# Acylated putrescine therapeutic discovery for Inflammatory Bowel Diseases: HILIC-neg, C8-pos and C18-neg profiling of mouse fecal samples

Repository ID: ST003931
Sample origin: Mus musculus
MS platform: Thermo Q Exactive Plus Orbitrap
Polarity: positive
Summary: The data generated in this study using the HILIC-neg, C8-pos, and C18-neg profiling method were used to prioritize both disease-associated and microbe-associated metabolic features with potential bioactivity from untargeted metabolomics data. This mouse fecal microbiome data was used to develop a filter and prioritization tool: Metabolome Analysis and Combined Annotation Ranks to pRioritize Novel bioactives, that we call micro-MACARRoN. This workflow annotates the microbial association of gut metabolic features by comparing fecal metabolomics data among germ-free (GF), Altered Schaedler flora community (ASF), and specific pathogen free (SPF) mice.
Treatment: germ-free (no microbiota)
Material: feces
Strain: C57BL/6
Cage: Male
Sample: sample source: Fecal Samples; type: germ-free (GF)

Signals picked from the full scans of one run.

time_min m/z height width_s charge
6.21 369.241 2.5e5 16 -
6.21 644.458 1.8e5 6 3
6.22 408.309 9.1e5 116 -
6.22 373.332 5.4e5 4 1
6.22 252.046 2.7e5 15 -
6.22 615.108 2.5e5 7 3
6.22 629.783 2.4e5 7 3
6.22 441.337 2.8e5 4 1
6.25 600.767 2.8e5 7 -
6.27 585.757 2.7e5 8 3
6.27 571.081 2.7e5 6 3
6.28 600.432 2.8e5 8 1
6.28 399.362 2.7e5 4 1
6.28 556.406 2.5e5 5 -
6.28 238.067 4.9e5 28 -
6.28 669.486 1.8e5 6 -
6.29 237.075 1.1e6 28 -
6.29 417.372 6.4e5 5 1
6.29 355.252 3.5e5 5 -
6.29 459.201 3.4e5 6 -
6.29 434.400 1.9e5 5 -
6.29 697.467 1.8e5 4 -
6.29 383.247 5.0e5 4 -
6.29 439.355 4.4e5 4 1
6.29 556.741 2.1e5 8 3
6.30 354.270 1.0e6 28 1
6.30 306.277 9.6e5 26 1
6.30 266.173 8.7e5 5 1
6.30 329.243 7.4e5 2 1
6.30 323.226 7.0e5 5 1
6.30 629.480 4.0e5 3 1
6.30 278.246 4.0e5 23 -
6.30 256.227 3.2e5 5 1
6.30 263.237 3.1e5 4 1
6.30 407.294 3.0e5 4 -
6.30 331.262 3.0e5 4 -
6.30 405.229 2.6e5 5 1
6.30 369.231 2.6e5 4 -
6.30 669.151 2.1e5 5 -
6.31 391.213 7.2e5 5 1
6.31 607.498 4.7e5 3 1
6.31 639.800 2.7e5 6 3
6.31 449.339 1.1e6 4 1
6.32 654.476 1.9e5 7 3
6.33 724.044 3.5e5 9 2
6.33 465.313 1.8e5 4 -
6.34 337.308 7.5e5 4 -
6.34 444.383 4.0e5 8 1
6.34 723.542 4.9e5 7 -
6.34 343.321 4.6e5 4 1
6.34 610.783 2.2e5 7 -
6.35 413.342 2.6e5 5 1
6.35 376.379 4.5e5 4 1
6.35 725.627 2.4e5 4 1
6.35 625.125 2.2e5 7 3
6.36 711.648 2.6e5 3 1
6.36 663.805 2.2e5 5 -
6.36 580.401 8.1e5 4 1
6.37 383.292 4.3e5 4 1
6.37 383.367 4.1e5 5 1
6.37 343.369 2.1e5 4 -
6.37 610.449 2.0e5 7 1
6.38 334.308 7.2e5 4 1
6.38 632.395 2.3e5 6 1
6.38 664.140 2.2e5 6 -
6.38 649.464 2.5e5 6 3
6.39 595.773 1.8e5 7 3
6.40 415.357 3.0e5 4 1
6.41 488.447 1.1e6 4 1
6.41 566.422 2.1e5 6 -
6.41 703.509 2.5e5 5 -
6.41 581.097 2.0e5 6 -
6.42 634.789 2.8e5 6 -
6.42 649.130 2.2e5 7 -
6.43 585.432 2.1e5 5 -
6.43 634.454 2.6e5 6 -
6.43 605.104 2.5e5 6 3
6.43 635.123 1.8e5 6 -
6.44 619.779 2.6e5 7 3
6.44 810.495 4.9e5 5 1
6.44 613.387 3.9e5 4 1
6.45 590.763 2.8e5 7 -
6.45 425.342 3.9e5 5 1
6.45 637.469 2.3e5 4 2
6.45 703.173 1.9e5 6 -
6.46 688.498 2.4e5 6 -
6.46 593.441 2.0e5 4 -
6.46 664.437 4.0e5 4 1
6.46 467.329 2.6e5 3 1
6.47 494.361 1.1e6 3 1
6.47 934.747 6.1e5 3 1
6.47 789.693 5.3e5 3 -
6.47 674.157 3.0e5 6 -
6.47 474.431 1.9e5 4 1
6.48 571.429 2.7e5 5 2
6.48 507.720 2.6e5 5 -
6.49 788.689 1.1e6 3 -
6.49 393.334 4.8e5 4 1
6.49 718.632 4.6e5 5 1
6.49 659.482 3.7e5 8 3
6.49 590.428 3.6e5 7 -
6.49 575.753 2.8e5 5 3
6.49 688.832 2.6e5 6 -
6.49 774.576 2.3e5 4 2
6.49 796.591 2.1e5 4 2
6.49 766.707 2.1e5 4 1
6.49 537.406 1.8e5 5 -
6.49 673.822 2.9e5 7 -
6.49 698.497 2.0e5 2 -
6.49 725.608 1.9e5 3 -
6.50 621.630 4.3e5 5 -
6.50 549.416 2.3e5 4 2
6.50 538.424 2.2e5 5 1
6.50 398.374 2.2e5 4 -
6.50 383.400 2.1e5 4 -
6.50 254.248 1.9e5 5 -
6.50 341.351 5.4e5 5 -
6.50 690.601 3.9e5 5 1
6.50 302.938 2.6e5 133 -
6.50 422.294 2.2e5 3 -
6.50 733.665 1.8e5 3 -
6.50 643.612 1.8e5 6 1
6.51 496.377 6.4e5 4 1
6.51 759.672 6.1e5 4 -
6.51 698.163 2.4e5 5 -
6.51 668.812 2.4e5 4 -
6.51 285.242 2.1e5 2 -
6.51 522.395 1.9e5 4 -
6.51 396.395 9.7e5 4 1
6.51 446.400 6.2e5 6 1
6.51 644.470 3.0e5 2 3
6.51 561.413 3.0e5 2 -
6.51 411.431 2.6e5 4 1
6.51 622.633 2.3e5 4 -
6.51 436.415 2.3e5 4 -
6.51 282.279 2.0e5 6 -
6.51 753.065 6.5e5 8 -
6.51 732.661 3.4e5 4 -
6.51 659.146 3.1e5 7 -
6.51 645.139 2.9e5 2 -
6.51 546.401 2.5e5 2 3
6.52 760.675 3.2e5 4 1
6.52 397.379 3.1e5 5 -
6.52 753.565 2.9e5 7 -
6.52 593.598 2.7e5 5 1
6.52 505.390 2.0e5 4 2
6.52 388.378 1.8e5 4 -
6.53 615.120 3.7e5 6 -
6.53 303.304 2.7e5 4 -
6.53 431.389 1.2e6 4 -
6.53 752.563 6.3e5 8 -
6.53 406.380 5.2e5 4 -
6.53 413.378 4.9e5 5 -
6.53 724.683 4.3e5 3 -
6.53 561.078 3.0e5 5 -
6.54 295.300 6.7e5 4 -
6.54 683.487 1.8e5 5 -
6.54 669.147 1.8e5 4 -
6.54 444.385 5.8e5 5 1
6.54 448.415 3.9e5 5 1
6.54 629.795 3.0e5 6 3
6.54 766.880 2.2e5 5 -
6.55 748.670 5.4e5 4 -
6.55 508.055 2.3e5 7 -
6.55 725.685 2.0e5 3 -
6.55 430.370 5.8e5 3 1
6.55 435.325 3.9e5 4 1
6.55 453.370 3.8e5 6 1
6.55 432.392 3.4e5 5 -
6.55 471.300 3.1e5 4 -
6.55 615.456 3.1e5 11 3
6.55 443.389 2.6e5 5 -
6.55 654.135 2.4e5 8 -
6.55 586.436 2.2e5 2 -
6.55 414.381 2.1e5 4 -
6.56 712.413 3.8e5 4 1
6.56 296.303 1.8e5 3 -
6.56 625.453 7.3e5 5 -
6.56 477.316 2.1e5 4 -
6.56 683.154 2.1e5 5 -
6.57 653.801 2.9e5 7 1
6.57 668.477 2.5e5 3 -
6.57 827.637 2.9e5 5 1
6.57 654.471 2.8e5 3 -
6.57 737.530 2.4e5 4 -
6.57 739.606 1.9e5 5 -
6.58 971.753 9.6e5 3 1
6.58 922.747 6.5e5 5 1
6.58 767.637 2.4e5 5 -
6.59 639.126 2.6e5 6 3
6.59 848.126 1.8e5 8 -
6.59 601.387 6.1e5 5 1
6.59 600.445 2.9e5 6 3
6.59 722.855 2.1e5 6 3
6.59 869.636 1.8e5 4 2
6.59 570.439 1.8e5 5 -
6.60 323.295 8.6e5 4 1
6.60 340.321 7.1e5 5 1
6.60 798.495 6.8e5 5 1
6.60 263.237 3.5e5 4 -
6.60 624.785 2.4e5 7 -
6.60 585.769 2.2e5 10 -
6.60 449.340 2.0e5 9 -
6.60 281.248 3.6e5 4 1
6.60 427.357 8.2e5 5 1
6.60 477.369 3.3e5 10 -
6.60 707.845 2.3e5 6 3
6.61 586.104 2.5e5 6 -
6.61 722.520 1.9e5 6 -
6.61 826.112 2.0e5 9 -
6.62 610.110 2.8e5 6 -
6.62 345.277 2.5e5 4 -
6.62 847.623 2.4e5 6 -
6.62 351.323 3.0e5 6 -
6.62 625.120 2.0e5 6 -
6.63 411.326 8.6e5 4 1
6.63 410.318 7.3e5 4 -
6.63 428.352 3.3e5 4 -
6.63 778.633 2.9e5 14 -
6.63 449.282 2.6e5 4 1
6.63 693.169 2.4e5 5 1
6.63 708.514 2.2e5 4 -
6.63 628.195 1.9e5 3 -
6.64 395.368 6.5e5 5 1
6.64 433.308 3.7e5 5 1
6.64 595.100 2.6e5 6 -
6.64 432.300 2.0e5 4 -
6.64 571.094 2.2e5 9 -
6.64 693.504 2.4e5 7 3
6.64 934.748 2.0e5 5 1
6.64 493.473 1.8e5 4 1
6.65 613.387 2.4e5 5 1
6.65 810.496 3.4e5 4 -
6.66 595.435 2.4e5 7 3
6.66 409.312 3.4e5 8 -
6.66 457.272 2.8e5 8 -
6.66 678.494 2.8e5 7 1
6.66 609.776 2.4e5 8 -
6.66 825.610 2.0e5 8 -
6.67 450.358 8.7e5 9 -
6.67 556.419 2.2e5 8 3
6.67 679.163 2.0e5 7 -
6.67 429.373 9.1e5 5 -
6.67 451.355 4.1e5 6 -
6.67 663.819 3.3e5 7 1
6.67 664.487 2.2e5 7 -
6.68 580.760 1.9e5 7 3
6.68 654.380 1.8e5 10 1
6.68 803.597 2.6e5 8 2
6.68 678.828 2.7e5 7 -
6.69 425.339 4.3e5 4 1
6.69 430.377 2.8e5 4 -
6.70 664.153 3.4e5 7 -
6.70 782.086 5.9e5 10 2
6.70 527.402 3.4e5 9 -
6.70 541.743 1.9e5 7 3
6.71 381.334 2.2e5 3 -
6.71 649.478 3.6e5 7 3
6.72 350.342 9.3e5 5 1
6.72 527.068 3.3e5 8 -
6.72 781.584 6.7e5 10 -
6.72 634.802 3.3e5 7 -
6.72 649.143 3.8e5 7 1
6.73 673.149 2.2e5 5 -
6.73 635.136 2.1e5 7 -
6.74 393.316 9.7e5 4 1
6.74 580.435 5.8e5 5 -
6.74 620.126 3.4e5 7 -
6.74 634.468 3.1e5 7 1
6.74 688.159 1.8e5 6 3
6.74 592.422 1.8e5 16 -
6.76 598.434 2.5e5 4 -
6.76 581.438 2.1e5 8 -
6.76 538.387 1.8e5 4 -
6.76 450.431 7.3e5 4 1
6.76 591.418 4.0e5 16 -
6.76 619.792 3.4e5 7 -
6.76 673.484 2.2e5 6 -
6.76 741.867 1.9e5 5 -
6.77 756.877 2.1e5 5 -
6.77 658.474 2.7e5 6 3
6.78 742.202 2.1e5 5 -
6.78 582.474 5.6e5 4 1
6.78 590.442 3.2e5 7 3
6.78 712.517 2.9e5 7 -
6.79 605.117 4.0e5 6 3
6.79 620.457 2.8e5 7 -
6.79 727.192 2.5e5 7 -
6.79 643.798 2.3e5 6 3
6.80 713.185 2.4e5 4 -
6.80 624.446 4.7e5 4 1
6.80 727.527 3.0e5 5 3
6.80 876.645 2.0e5 7 2
6.81 712.851 2.8e5 6 -
6.81 937.767 4.7e5 6 1
6.81 929.707 2.5e5 6 1
6.81 629.123 2.2e5 5 3
6.81 675.415 1.8e5 5 -
6.82 567.421 6.5e5 5 -
6.83 661.399 4.9e5 4 1
6.83 854.632 2.9e5 6 -
6.83 423.326 4.7e5 5 -
6.83 667.416 4.7e5 5 1
6.83 614.448 2.7e5 6 3
6.83 957.739 2.6e5 6 1
6.83 549.410 2.0e5 5 -
6.83 722.182 1.9e5 6 -
6.84 569.433 1.1e6 6 1
6.84 425.342 1.0e6 4 1
6.84 653.454 9.9e5 5 1
6.84 936.764 7.8e5 7 -
6.84 424.334 6.3e5 5 -
6.84 608.489 5.2e5 6 1
6.84 585.432 4.2e5 6 1
6.84 576.100 3.8e5 7 3
6.84 683.165 3.2e5 8 -
6.84 697.841 3.2e5 7 3
6.84 729.387 2.8e5 4 1
6.84 463.298 2.2e5 4 1
6.84 833.622 2.1e5 7 -
6.84 606.451 1.9e5 3 1
6.84 447.324 3.1e5 5 1
6.84 683.835 2.6e5 7 -
6.84 352.358 2.5e5 4 -
6.84 600.107 2.4e5 9 -
6.84 855.133 2.3e5 7 2
6.84 442.368 2.1e5 3 1
6.84 433.332 6.3e5 9 1
6.84 657.433 2.2e5 4 1
6.85 811.608 3.6e5 9 -
6.85 575.766 3.5e5 8 1
6.85 668.491 3.7e5 7 3
6.86 683.500 4.0e5 6 -
6.86 561.090 3.6e5 6 -
6.86 692.831 2.0e5 8 -
6.87 455.314 2.2e5 11 -
6.87 599.772 1.9e5 5 -
6.87 832.618 3.3e5 8 2
6.87 1053.126 1.8e5 5 2
6.88 453.371 7.3e5 5 1
6.88 423.345 3.0e5 4 1
6.88 810.605 7.4e5 10 2
6.88 413.378 4.1e5 5 1
6.88 561.425 2.9e5 7 -
6.88 692.497 1.8e5 8 1
6.88 669.159 2.8e5 6 -
6.89 399.347 2.6e5 5 -
6.90 653.815 4.5e5 6 3
6.90 546.416 5.9e5 8 3
6.90 639.139 4.5e5 9 3
6.90 678.155 1.8e5 6 -
6.92 654.484 3.4e5 6 -
6.92 439.355 2.0e5 6 1
6.92 564.664 2.0e5 7 -
6.93 599.446 4.1e5 2 -
6.93 575.670 2.4e5 5 2
6.94 624.464 4.8e5 9 3
6.94 639.808 3.6e5 5 -
6.94 761.215 2.1e5 6 3
6.95 731.864 2.8e5 7 3
6.95 252.046 2.6e5 33 -
6.95 413.266 2.5e5 51 -
6.95 553.657 2.2e5 5 -
6.95 677.821 2.0e5 7 1
6.96 717.857 2.4e5 7 -
6.96 746.539 2.4e5 6 3
6.96 648.470 2.2e5 8 3
6.96 927.680 1.8e5 6 -
6.96 610.457 3.0e5 8 -
6.96 663.146 2.1e5 6 3
6.96 463.379 2.1e5 7 1
6.97 609.788 4.8e5 9 1
6.97 516.478 3.1e5 4 1
6.97 747.208 2.0e5 7 -
6.97 905.666 1.9e5 8 2
6.97 732.532 2.2e5 7 -
6.98 682.578 2.5e5 4 -
6.98 400.379 2.3e5 6 -
6.98 419.329 2.2e5 4 -
6.99 595.448 5.1e5 8 -
6.99 610.123 4.7e5 9 -
6.99 717.522 3.6e5 7 -
6.99 397.347 9.6e5 4 1
7.00 633.795 2.2e5 7 -
7.00 595.113 5.1e5 9 1
7.01 595.782 2.7e5 9 -
7.01 365.339 2.5e5 7 1
7.01 617.418 4.7e5 4 1
7.01 703.181 2.9e5 7 -
7.01 615.369 2.3e5 7 1
7.01 938.779 2.0e5 5 -
7.01 393.334 6.3e5 3 1
7.01 814.527 5.6e5 4 1
7.01 580.772 4.5e5 9 -
7.01 702.513 3.8e5 8 3
7.01 717.188 3.2e5 7 1
7.01 634.129 2.7e5 7 3
7.02 883.653 2.5e5 9 2
7.02 861.639 3.5e5 8 -
7.02 619.454 2.0e5 9 -
